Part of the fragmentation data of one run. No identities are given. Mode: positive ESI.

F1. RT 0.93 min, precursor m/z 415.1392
[110.0309, 20]
[122.0338, 27]
[123.0408, 17]
[124.0467, 15]
[253.0908, 61]
[254.0933, 12]
[281.0899, 100]
[282.0941, 13]
[283.0918, 9]
[314.0693, 32]

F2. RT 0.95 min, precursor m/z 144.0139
[70.9468, 3]
[98.9842, 2]
[111.9825, 33]
[112.9901, 100]
[113.9937, 9]
[114.9866, 4]
[126.0005, 24]
[144.0141, 28]

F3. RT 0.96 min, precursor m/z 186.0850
[82.0199, 25]
[83.0226, 3]
[94.0221, 3]
[100.0347, 6]
[120.9693, 9]
[126.0534, 5]
[138.9834, 8]
[174.9536, 5]
[180.9994, 3]
[186.0846, 100]

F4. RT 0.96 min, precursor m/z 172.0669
[67.9997, 11]
[78.9496, 8]
[86.9585, 16]
[96.9663, 20]
[102.9554, 12]
[120.9694, 14]
[138.9837, 53]
[155.0294, 18]
[166.9833, 9]
[172.0677, 100]

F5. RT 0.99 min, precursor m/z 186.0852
[82.0199, 21]
[91.0107, 4]
[100.0336, 7]
[120.9693, 8]
[138.9822, 18]
[139.0081, 5]
[162.9876, 4]
[174.9555, 5]
[181.0010, 12]
[186.0849, 100]

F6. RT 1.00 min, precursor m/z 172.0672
[78.9511, 11]
[96.9671, 14]
[120.9698, 21]
[124.0370, 9]
[128.0134, 12]
[138.9827, 57]
[140.9894, 8]
[155.0316, 12]
[166.9819, 12]
[172.0676, 100]

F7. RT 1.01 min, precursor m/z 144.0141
[84.9651, 3]
[85.9735, 4]
[98.9850, 3]
[111.9821, 33]
[112.9902, 100]
[113.9937, 9]
[114.9871, 4]
[126.0005, 26]
[127.0037, 3]
[144.0135, 29]

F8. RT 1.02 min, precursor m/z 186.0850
[82.0206, 14]
[83.0044, 5]
[100.0338, 4]
[120.9687, 4]
[126.0522, 3]
[138.0580, 5]
[138.9833, 12]
[174.9542, 6]
[181.0005, 5]
[186.0849, 100]

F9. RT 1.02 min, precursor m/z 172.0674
[96.9665, 6]
[104.0095, 10]
[120.9711, 23]
[122.9867, 10]
[130.0277, 6]
[138.9823, 43]
[148.9711, 6]
[155.0299, 16]
[166.9864, 7]
[172.0677, 100]

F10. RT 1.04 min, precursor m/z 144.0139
[111.9824, 32]
[112.9901, 100]
[113.9939, 9]
[114.9870, 4]
[126.0001, 25]
[144.0140, 29]

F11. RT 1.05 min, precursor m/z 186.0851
[82.0196, 18]
[83.0021, 4]
[94.0230, 4]
[96.9665, 3]
[120.9686, 4]
[131.9374, 4]
[138.9836, 13]
[174.9577, 7]
[181.0026, 5]
[186.0846, 100]

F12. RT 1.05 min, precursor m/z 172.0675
[90.8598, 17]
[96.9660, 11]
[102.9531, 9]
[120.9692, 23]
[121.9792, 14]
[122.9869, 11]
[138.9830, 56]
[155.0311, 16]
[166.9825, 12]
[172.0674, 100]

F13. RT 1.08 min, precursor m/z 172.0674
[96.9649, 18]
[114.0535, 9]
[120.9696, 27]
[122.9839, 12]
[124.0395, 8]
[138.9829, 62]
[148.9681, 15]
[162.0025, 8]
[166.9823, 10]
[172.0671, 100]

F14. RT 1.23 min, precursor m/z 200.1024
[96.0376, 25]
[97.0229, 5]
[102.0517, 9]
[114.0518, 8]
[124.9658, 7]
[148.9462, 4]
[156.9423, 6]
[174.9573, 26]
[176.9534, 11]
[200.1017, 100]

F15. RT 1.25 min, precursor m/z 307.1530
[83.9989, 7]
[84.0366, 21]
[91.0097, 6]
[114.0523, 11]
[135.0455, 7]
[145.0683, 8]
[215.1152, 23]
[216.1164, 15]
[243.1488, 9]
[305.1416, 100]

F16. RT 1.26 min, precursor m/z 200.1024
[96.0396, 33]
[97.0202, 6]
[102.0500, 5]
[114.0531, 7]
[125.9987, 5]
[155.0283, 5]
[174.9544, 15]
[176.9530, 9]
[194.9623, 6]
[200.1020, 100]

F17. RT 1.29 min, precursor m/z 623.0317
[331.9401, 9]
[393.9611, 16]
[413.9680, 10]
[415.9640, 11]
[455.9813, 16]
[475.9878, 19]
[477.9836, 28]
[540.0031, 85]
[558.0150, 28]
[623.0322, 100]

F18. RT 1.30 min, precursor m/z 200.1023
[81.0115, 6]
[96.0390, 31]
[102.0501, 10]
[108.0397, 7]
[109.0214, 6]
[152.0758, 6]
[174.9587, 15]
[176.9499, 11]
[194.9700, 5]
[200.1024, 100]

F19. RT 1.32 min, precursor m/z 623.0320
[331.9402, 11]
[393.9598, 20]
[413.9681, 14]
[415.9632, 13]
[455.9808, 18]
[475.9887, 21]
[477.9836, 35]
[540.0032, 89]
[558.0142, 31]
[623.0323, 100]

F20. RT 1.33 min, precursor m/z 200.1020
[84.0350, 7]
[96.0378, 20]
[102.0512, 6]
[107.0447, 5]
[114.0518, 5]
[174.9543, 16]
[176.9514, 6]
[182.0893, 5]
[194.9663, 7]
[200.1020, 100]

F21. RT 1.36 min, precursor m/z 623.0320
[393.9610, 17]
[413.9686, 13]
[415.9637, 11]
[455.9806, 15]
[475.9882, 17]
[477.9838, 34]
[540.0032, 85]
[541.0063, 9]
[558.0146, 27]
[623.0319, 100]

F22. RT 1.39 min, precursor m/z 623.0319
[331.9395, 11]
[393.9617, 19]
[413.9678, 12]
[415.9641, 12]
[455.9806, 17]
[475.9881, 18]
[477.9836, 33]
[540.0038, 83]
[558.0147, 28]
[623.0322, 100]

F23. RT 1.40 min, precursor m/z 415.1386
[110.0317, 15]
[122.0342, 13]
[123.0417, 9]
[124.0474, 7]
[253.0915, 58]
[281.0899, 100]
[282.0921, 14]
[283.0888, 6]
[314.0705, 26]
[415.1408, 9]

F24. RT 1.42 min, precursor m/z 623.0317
[393.9620, 15]
[413.9694, 11]
[415.9635, 11]
[455.9797, 15]
[475.9884, 20]
[477.9841, 32]
[540.0030, 81]
[541.0068, 9]
[558.0137, 24]
[623.0316, 100]

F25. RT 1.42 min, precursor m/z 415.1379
[110.0319, 12]
[122.0348, 19]
[123.0406, 15]
[251.0766, 8]
[253.0910, 69]
[254.0929, 10]
[281.0896, 100]
[282.0916, 18]
[314.0709, 29]
[415.1356, 11]

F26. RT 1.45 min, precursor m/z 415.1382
[110.0317, 18]
[122.0341, 17]
[123.0418, 12]
[124.0476, 6]
[253.0911, 55]
[254.0938, 7]
[281.0889, 100]
[282.0895, 15]
[314.0713, 20]
[415.1369, 7]

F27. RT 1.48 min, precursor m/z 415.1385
[110.0316, 18]
[122.0339, 13]
[123.0408, 12]
[144.0149, 6]
[253.0913, 47]
[254.0956, 6]
[281.0889, 100]
[282.0930, 15]
[314.0718, 20]
[415.1363, 9]

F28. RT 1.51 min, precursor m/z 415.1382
[110.0318, 19]
[122.0337, 17]
[123.0414, 11]
[167.0615, 6]
[253.0921, 54]
[254.0938, 7]
[281.0889, 100]
[282.0903, 12]
[314.0724, 23]
[415.1388, 8]

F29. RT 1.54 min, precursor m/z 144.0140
[71.9557, 2]
[80.0032, 3]
[85.9737, 2]
[98.9851, 4]
[111.9821, 35]
[112.9901, 100]
[113.9939, 8]
[114.9878, 3]
[126.0009, 25]
[144.0141, 26]

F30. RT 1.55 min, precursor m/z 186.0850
[82.0198, 27]
[83.0038, 15]
[100.0345, 8]
[126.0013, 6]
[138.9838, 11]
[140.0162, 10]
[140.0750, 5]
[174.9556, 11]
[180.9986, 11]
[186.0844, 100]

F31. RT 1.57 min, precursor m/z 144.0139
[96.9658, 2]
[98.9837, 3]
[111.9823, 41]
[112.9900, 100]
[113.9937, 9]
[114.9866, 5]
[126.0002, 26]
[127.0031, 2]
[144.0136, 33]

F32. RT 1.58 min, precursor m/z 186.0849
[82.0194, 20]
[94.0222, 7]
[96.0053, 5]
[109.0257, 5]
[120.9695, 6]
[137.0024, 6]
[138.9830, 22]
[162.9881, 9]
[180.9998, 9]
[186.0853, 100]

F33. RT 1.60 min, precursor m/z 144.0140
[80.0028, 3]
[84.9643, 2]
[98.9847, 5]
[111.9819, 40]
[112.9902, 100]
[113.9948, 7]
[114.9857, 4]
[126.0004, 26]
[127.0028, 2]
[144.0137, 26]

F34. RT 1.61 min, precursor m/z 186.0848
[82.0193, 21]
[102.9597, 9]
[120.9721, 14]
[131.0486, 8]
[138.9841, 19]
[162.9873, 9]
[167.0445, 7]
[174.9542, 7]
[181.0010, 8]
[186.0840, 100]

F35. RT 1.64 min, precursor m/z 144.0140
[70.9468, 2]
[80.0040, 5]
[85.9730, 3]
[98.9835, 4]
[111.9823, 39]
[112.9904, 100]
[113.9948, 4]
[114.9868, 3]
[126.0008, 22]
[144.0137, 28]

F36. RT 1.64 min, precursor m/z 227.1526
[83.0405, 11]
[100.0709, 100]
[101.0731, 7]
[135.0444, 4]
[145.0183, 6]
[150.0584, 4]
[168.0719, 6]
[174.9556, 9]
[209.1389, 11]
[224.8480, 4]

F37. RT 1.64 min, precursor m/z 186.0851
[82.0197, 21]
[83.0032, 6]
[100.0334, 6]
[120.9705, 8]
[138.0568, 7]
[138.9844, 16]
[140.0178, 7]
[167.0415, 6]
[181.0026, 6]
[186.0846, 100]

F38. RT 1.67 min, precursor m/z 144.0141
[84.9653, 3]
[85.9730, 2]
[111.9821, 29]
[112.9899, 100]
[113.9941, 4]
[114.9852, 5]
[126.0008, 21]
[127.0032, 3]
[144.0140, 28]

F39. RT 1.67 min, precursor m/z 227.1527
[96.0017, 5]
[100.0704, 100]
[109.0617, 6]
[119.9204, 7]
[123.0453, 7]
[125.0262, 7]
[144.0109, 8]
[168.0734, 5]
[174.9566, 12]
[184.9395, 10]

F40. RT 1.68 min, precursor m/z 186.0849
[79.0089, 6]
[81.0249, 4]
[82.0192, 26]
[83.0046, 7]
[100.0340, 5]
[138.9841, 32]
[155.0477, 5]
[156.9970, 4]
[162.9860, 6]
[186.0849, 100]

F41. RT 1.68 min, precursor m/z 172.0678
[94.0073, 7]
[96.9652, 13]
[112.9912, 7]
[118.0258, 6]
[120.9710, 11]
[128.0120, 9]
[130.0319, 7]
[138.9837, 22]
[155.0295, 14]
[172.0682, 100]

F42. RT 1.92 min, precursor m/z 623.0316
[393.9612, 19]
[413.9684, 13]
[415.9639, 11]
[455.9798, 15]
[475.9887, 21]
[477.9839, 32]
[540.0030, 88]
[541.0059, 10]
[558.0145, 29]
[623.0321, 100]

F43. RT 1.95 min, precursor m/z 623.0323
[331.9406, 11]
[393.9597, 19]
[413.9683, 12]
[415.9644, 13]
[455.9808, 16]
[475.9885, 19]
[477.9837, 35]
[540.0032, 88]
[558.0146, 32]
[623.0324, 100]

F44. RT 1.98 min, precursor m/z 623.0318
[393.9610, 20]
[413.9686, 11]
[415.9637, 11]
[455.9806, 16]
[475.9887, 17]
[477.9833, 32]
[540.0024, 88]
[541.0082, 10]
[558.0140, 29]
[623.0319, 100]

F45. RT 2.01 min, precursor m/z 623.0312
[331.9407, 11]
[393.9590, 17]
[413.9670, 12]
[415.9647, 12]
[455.9805, 15]
[475.9870, 18]
[477.9839, 32]
[540.0031, 85]
[558.0138, 33]
[623.0317, 100]

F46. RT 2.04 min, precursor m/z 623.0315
[393.9608, 18]
[413.9673, 13]
[415.9655, 11]
[455.9814, 18]
[475.9886, 19]
[477.9833, 34]
[540.0032, 87]
[541.0061, 11]
[558.0136, 27]
[623.0322, 100]

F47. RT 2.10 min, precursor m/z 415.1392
[110.0310, 10]
[122.0308, 11]
[123.0427, 14]
[139.0645, 9]
[253.0925, 33]
[281.0892, 100]
[282.0921, 16]
[283.0869, 8]
[314.0720, 22]
[415.1423, 9]

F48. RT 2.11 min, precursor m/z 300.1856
[86.9998, 6]
[89.0157, 100]
[95.0449, 6]
[125.9993, 6]
[131.0475, 5]
[133.0511, 50]
[177.0834, 21]
[195.0939, 11]
[239.1245, 5]
[283.1559, 5]

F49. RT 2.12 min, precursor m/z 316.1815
[86.9996, 100]
[89.0158, 24]
[110.0300, 14]
[114.9836, 33]
[122.0338, 81]
[123.0415, 25]
[131.0330, 17]
[133.0499, 17]
[149.0269, 18]
[175.0693, 15]

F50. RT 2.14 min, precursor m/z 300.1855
[89.0154, 100]
[90.0194, 7]
[123.0415, 4]
[133.0504, 59]
[134.0555, 7]
[151.0630, 4]
[177.0829, 14]
[195.0978, 5]
[239.1266, 6]
[283.1567, 8]

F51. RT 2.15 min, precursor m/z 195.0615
[83.0151, 4]
[105.0043, 3]
[107.0082, 4]
[110.0322, 21]
[123.0065, 11]
[132.9226, 4]
[138.0315, 100]
[139.0348, 7]
[150.9368, 5]
[195.0616, 31]

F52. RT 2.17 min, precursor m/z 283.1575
[80.9985, 4]
[87.0005, 5]
[89.0161, 100]
[91.0113, 4]
[122.0332, 5]
[123.0405, 13]
[133.0515, 22]
[147.0554, 5]
[177.0826, 6]
[236.1049, 4]

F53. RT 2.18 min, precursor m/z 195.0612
[79.0079, 2]
[83.0149, 6]
[107.0078, 2]
[110.0319, 20]
[123.0053, 12]
[132.9212, 3]
[138.0317, 100]
[139.0349, 5]
[150.9378, 5]
[195.0616, 23]

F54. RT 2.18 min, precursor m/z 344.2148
[86.9990, 18]
[89.0163, 86]
[116.0328, 8]
[122.0329, 35]
[123.0427, 16]
[133.0503, 100]
[134.0524, 8]
[177.0827, 24]
[327.1881, 12]
[342.1639, 11]

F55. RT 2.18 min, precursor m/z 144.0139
[70.9468, 2]
[97.9646, 3]
[111.9815, 25]
[112.9900, 100]
[113.9944, 6]
[114.9864, 4]
[126.0005, 22]
[144.0139, 24]

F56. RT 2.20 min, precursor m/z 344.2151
[86.9991, 10]
[89.0158, 100]
[90.0190, 5]
[122.0353, 5]
[123.0417, 7]
[133.0502, 70]
[177.0832, 12]
[327.1844, 7]
[342.1455, 5]
[342.1905, 7]

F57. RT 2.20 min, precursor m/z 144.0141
[80.0038, 3]
[97.9639, 3]
[111.9822, 38]
[112.9902, 100]
[113.9942, 4]
[114.9853, 3]
[126.0003, 21]
[127.0022, 2]
[144.0141, 27]

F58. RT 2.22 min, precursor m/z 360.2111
[86.9999, 14]
[89.0146, 4]
[98.9433, 3]
[102.9968, 4]
[131.0346, 4]
[133.0500, 4]
[147.0585, 100]
[148.0618, 12]
[305.1403, 2]

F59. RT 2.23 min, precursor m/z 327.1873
[87.0000, 100]
[89.0151, 83]
[98.9410, 15]
[117.0157, 14]
[122.0329, 14]
[123.0413, 33]
[133.0505, 33]
[144.0126, 13]
[147.0545, 14]
[161.0643, 14]

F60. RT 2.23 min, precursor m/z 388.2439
[86.9988, 11]
[89.0158, 77]
[107.0311, 9]
[122.0347, 12]
[123.0412, 7]
[133.0502, 100]
[134.0551, 7]
[177.0830, 29]
[221.1165, 7]
[371.2125, 9]

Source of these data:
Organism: Pseudo-nitzschia multistriata
Acquired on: impact HD
Study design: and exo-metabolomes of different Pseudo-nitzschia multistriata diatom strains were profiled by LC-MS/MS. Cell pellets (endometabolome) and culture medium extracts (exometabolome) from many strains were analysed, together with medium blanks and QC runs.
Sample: material: culture supernatant (exometabolome); extract: methanol; C18 solid phase extraction
Study: Pseudo-nitzschia multistriata
Tags: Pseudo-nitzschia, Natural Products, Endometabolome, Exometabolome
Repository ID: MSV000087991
